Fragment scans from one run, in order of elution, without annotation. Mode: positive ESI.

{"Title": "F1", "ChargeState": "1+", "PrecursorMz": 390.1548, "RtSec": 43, "peaks": [[390.1541, 100], [86.0967, 23], [84.0808, 14], [150.0549, 11], [87.0442, 11], [263.2516, 8], [216.2498, 8], [120.9214, 7], [116.9243, 6], [78.9395, 6]]}

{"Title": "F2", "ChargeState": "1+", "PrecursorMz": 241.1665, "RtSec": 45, "peaks": [[241.1670, 100], [124.0868, 7], [195.0235, 5], [227.0664, 5], [58.0656, 5], [72.0812, 5], [84.0808, 5], [181.0508, 5], [211.9885, 4]]}

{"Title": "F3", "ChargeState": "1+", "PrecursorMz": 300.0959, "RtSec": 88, "peaks": [[300.0951, 100], [116.0705, 13], [70.0654, 11], [86.0965, 8], [141.1020, 7], [72.0812, 6], [135.9831, 6], [84.0808, 6], [67.0209, 6], [113.0811, 5], [55.9572, 5]]}

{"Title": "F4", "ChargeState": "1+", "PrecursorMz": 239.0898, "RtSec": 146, "peaks": [[144.0808, 100], [239.0891, 50], [221.1286, 8], [193.1336, 7], [175.1233, 5], [203.1180, 4], [216.0392, 2]]}

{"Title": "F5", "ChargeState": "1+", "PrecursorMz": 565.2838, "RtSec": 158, "peaks": [[565.2838, 100], [84.0808, 11], [70.0655, 10], [86.0968, 9], [72.0812, 7], [116.0709, 5], [84.0444, 5], [120.0807, 5], [129.1014, 4], [351.7184, 3], [150.1218, 3]]}

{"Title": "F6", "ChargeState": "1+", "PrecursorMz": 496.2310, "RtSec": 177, "peaks": [[496.2325, 100], [86.0966, 18], [70.0656, 15], [84.0810, 14], [72.0810, 13], [120.0811, 9], [116.0708, 8], [110.0715, 8], [486.2930, 6], [272.9027, 6], [126.0918, 6], [251.8758, 6], [68.0484, 5]]}

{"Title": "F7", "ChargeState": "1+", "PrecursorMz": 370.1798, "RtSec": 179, "peaks": [[370.1806, 100], [86.0966, 11], [84.0810, 11], [153.0734, 9], [112.0758, 7], [70.0654, 6], [340.0422, 5], [72.0813, 4], [55.0548, 3], [95.9747, 3], [126.0912, 3]]}

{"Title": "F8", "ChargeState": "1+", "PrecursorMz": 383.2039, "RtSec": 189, "peaks": [[383.2030, 100], [137.0595, 9], [84.0807, 9], [365.1953, 7], [116.0705, 6], [83.0858, 6], [86.0965, 6], [184.1447, 5], [70.0653, 5], [126.0918, 5], [226.0461, 4], [55.0549, 4], [250.1901, 4], [227.8746, 4], [72.0811, 3], [130.0872, 3], [149.8670, 3], [244.9436, 3], [238.0709, 3]]}

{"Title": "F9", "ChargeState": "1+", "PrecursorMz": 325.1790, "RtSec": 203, "peaks": [[265.1590, 100], [325.1768, 52], [307.1686, 50], [55.0548, 23], [83.0857, 21], [126.0915, 20], [211.1124, 15], [227.1427, 15], [237.1646, 14], [223.1476, 13], [247.1489, 12], [261.1635, 11], [199.1113, 11], [147.1172, 10], [289.1564, 9], [279.1743, 9], [295.1256, 9], [183.1169, 8], [202.0844, 8], [119.0856, 7], [169.1017, 6], [121.1006, 6]]}

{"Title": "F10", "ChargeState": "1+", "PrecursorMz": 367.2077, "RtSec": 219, "peaks": [[367.2091, 100], [349.1998, 18], [84.0809, 10], [120.8950, 6], [109.0648, 6], [81.1169, 6], [88.0938, 5], [54.9966, 5]]}

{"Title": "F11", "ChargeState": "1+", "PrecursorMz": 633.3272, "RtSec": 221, "peaks": [[329.1473, 100], [204.0634, 21], [202.0843, 17], [132.0420, 14], [205.0714, 9], [327.1683, 8], [206.0789, 8], [148.0737, 6], [180.1024, 5], [86.0964, 5], [526.9662, 4], [633.3225, 4], [347.7379, 3], [306.2834, 3], [84.0810, 3], [82.0739, 3], [434.8573, 3], [168.1026, 3], [135.0064, 3], [358.7731, 3], [137.0048, 3], [83.0855, 3]]}

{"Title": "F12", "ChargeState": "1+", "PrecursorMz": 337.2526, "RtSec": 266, "peaks": [[337.2562, 100], [319.2421, 45], [95.0855, 23], [255.1753, 21], [309.2570, 14], [225.1632, 12], [81.0700, 11], [211.1479, 11], [107.0856, 10], [237.1638, 10], [159.1170, 10], [223.1487, 9], [145.1010, 8], [143.0856, 8], [199.1481, 8], [121.1010, 7], [171.1171, 7], [281.1903, 7], [263.1794, 7], [105.0699, 7], [157.1012, 7], [135.1168, 7]]}

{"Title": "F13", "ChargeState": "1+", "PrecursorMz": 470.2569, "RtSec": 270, "peaks": [[465.2526, 100], [447.2424, 74], [180.1024, 11], [429.2336, 8], [70.0657, 6], [301.0909, 5], [235.1218, 5], [108.0889, 4], [304.7231, 4], [87.9192, 4], [109.1016, 4]]}

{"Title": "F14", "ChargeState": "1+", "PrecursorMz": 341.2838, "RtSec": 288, "peaks": [[341.2846, 100], [85.0649, 21], [323.2735, 16], [95.0855, 16], [81.0700, 11], [145.1016, 9], [213.1630, 9], [109.1015, 9], [67.0544, 8], [133.1012, 7], [135.1164, 7], [199.1476, 7], [187.1482, 7], [86.0965, 7], [105.0701, 6], [84.0806, 6], [147.1169, 6], [227.1804, 6], [107.0855, 6], [119.0854, 5], [145.8799, 5], [74.0157, 5]]}

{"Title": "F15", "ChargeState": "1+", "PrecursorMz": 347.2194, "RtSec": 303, "peaks": [[347.2193, 100], [86.0967, 11], [83.0105, 11], [129.1026, 9], [287.1982, 8], [260.2735, 7], [115.0195, 6], [74.9662, 6], [74.8800, 5]]}

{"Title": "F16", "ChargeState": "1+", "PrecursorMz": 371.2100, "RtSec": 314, "peaks": [[267.1632, 100], [371.2115, 53], [285.1740, 18], [325.2054, 16], [269.1796, 12], [98.9753, 12], [116.9859, 10], [343.2152, 9], [133.0173, 7], [115.0066, 6], [56.9651, 6], [134.9965, 5], [307.1945, 4], [81.0701, 2], [121.0648, 2]]}

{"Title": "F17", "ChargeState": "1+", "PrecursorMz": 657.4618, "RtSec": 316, "peaks": [[371.2105, 100], [267.1640, 48], [325.2061, 23], [163.0192, 12], [343.2139, 12], [471.7379, 10], [463.0830, 9], [339.3917, 8], [269.1797, 8], [279.0560, 7], [313.3536, 7], [343.9229, 7], [348.1865, 7]]}

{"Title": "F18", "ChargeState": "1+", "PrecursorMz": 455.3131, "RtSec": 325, "peaks": [[455.3093, 100], [201.1632, 17], [191.1792, 17], [155.0107, 16], [203.1803, 12], [187.1484, 8], [135.1165, 8], [121.1012, 7], [81.0700, 7], [185.1323, 6], [235.1140, 6], [95.0856, 6], [107.0852, 6], [109.1014, 5], [189.1620, 5], [131.0260, 5]]}

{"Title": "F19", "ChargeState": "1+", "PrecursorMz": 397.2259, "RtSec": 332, "peaks": [[293.1789, 100], [397.2267, 22], [351.2209, 21], [98.9753, 14], [295.1943, 11], [369.2322, 9], [311.1897, 8], [116.9860, 7], [115.0067, 6], [56.9654, 4], [333.2096, 4], [133.0173, 3], [134.9965, 3]]}

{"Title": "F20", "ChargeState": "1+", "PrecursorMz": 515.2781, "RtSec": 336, "peaks": [[415.2137, 100], [203.0208, 38], [185.0102, 11], [469.2487, 9], [189.0038, 8], [297.9499, 8], [116.9712, 8], [87.1063, 7], [92.9583, 6], [62.9310, 5]]}

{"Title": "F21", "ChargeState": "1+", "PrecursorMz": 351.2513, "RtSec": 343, "peaks": [[81.0701, 100], [93.0700, 100], [67.0546, 96], [351.2504, 87], [95.0856, 85], [79.0544, 63], [107.0855, 56], [121.1012, 38], [109.1013, 30], [135.1168, 29], [91.0543, 24], [69.0702, 19], [149.1330, 16], [55.0547, 15], [83.0857, 12], [105.0700, 11], [133.1013, 10], [119.0854, 7], [97.1015, 6], [147.1170, 6], [123.1167, 5], [57.0703, 4]]}

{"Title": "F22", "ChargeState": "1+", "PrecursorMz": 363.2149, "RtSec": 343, "peaks": [[363.2141, 100], [95.0857, 10], [121.1006, 6], [109.1014, 6], [133.0797, 6], [81.0701, 6], [345.3251, 5], [69.0701, 5], [161.1328, 5], [302.2814, 5]]}

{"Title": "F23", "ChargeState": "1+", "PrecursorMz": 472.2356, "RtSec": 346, "peaks": [[449.2197, 100], [431.2082, 18], [203.0213, 18], [373.1678, 18], [123.0807, 16], [375.1830, 13], [398.0267, 10], [272.9807, 9], [252.9101, 9], [202.7716, 7], [55.0763, 6]]}

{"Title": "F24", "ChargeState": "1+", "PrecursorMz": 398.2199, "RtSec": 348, "peaks": [[189.0057, 100], [271.0841, 76], [203.0213, 66], [299.1158, 58], [215.0574, 57], [174.9903, 51], [185.0109, 45], [339.1834, 41], [373.1889, 33], [199.0263, 32], [375.1829, 29], [217.0537, 25], [273.0792, 25], [131.0001, 23], [213.0420, 22], [289.0944, 22], [170.9950, 18], [337.1666, 16], [355.1776, 15], [173.0111, 15], [157.0162, 13], [171.0313, 13]]}

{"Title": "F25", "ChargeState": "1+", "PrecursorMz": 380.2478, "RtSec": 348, "peaks": [[339.2206, 100], [357.2315, 57], [321.2101, 39], [189.0057, 18], [339.1831, 13], [203.0212, 10], [174.9901, 9], [185.0109, 7], [199.0262, 7], [337.1682, 6], [375.2431, 5], [213.0421, 3], [170.9951, 3], [217.0368, 3], [181.0522, 3], [167.0364, 3], [56.9652, 2], [195.0677, 2], [131.0000, 2], [380.2448, 2]]}

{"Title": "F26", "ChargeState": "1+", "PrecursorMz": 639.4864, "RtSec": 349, "peaks": [[339.2209, 100], [357.2314, 69], [321.2101, 37], [639.4877, 9], [375.2419, 7]]}

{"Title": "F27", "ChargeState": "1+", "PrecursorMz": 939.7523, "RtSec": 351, "peaks": [[339.2209, 100], [357.2315, 93], [639.4869, 28], [321.2097, 27], [375.2411, 11], [380.2489, 3]]}

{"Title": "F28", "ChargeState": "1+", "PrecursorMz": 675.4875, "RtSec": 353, "peaks": [[357.2314, 100], [339.2208, 87], [321.2098, 21], [375.2421, 12], [380.2473, 4], [399.2419, 3]]}

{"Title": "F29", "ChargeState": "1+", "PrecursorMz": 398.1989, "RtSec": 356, "peaks": [[375.1844, 100], [217.0532, 98], [273.0795, 65], [191.0009, 47], [205.0171, 34], [291.0900, 32], [301.1107, 29], [286.0865, 26], [175.0058, 25], [187.0064, 23], [176.9853, 22], [357.1732, 21], [189.0219, 20], [179.0006, 18], [203.0371, 15], [299.0916, 13], [160.9907, 12], [193.0169, 12], [147.0113, 11], [132.9956, 11], [172.9902, 10], [173.0270, 10]]}

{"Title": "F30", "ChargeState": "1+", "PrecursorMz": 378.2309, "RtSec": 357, "peaks": [[355.2159, 100], [337.2051, 42], [373.2266, 14], [337.2711, 3], [378.2317, 2]]}

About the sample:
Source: Homo sapiens
MS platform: Q Exactive
Sample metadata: treatment: Rox diet; clinical group: rheumatoid arthritis; material: feces; time: day 0 of diet
Title: Pilot Data - Human Rheumatoid arthritis
Tags: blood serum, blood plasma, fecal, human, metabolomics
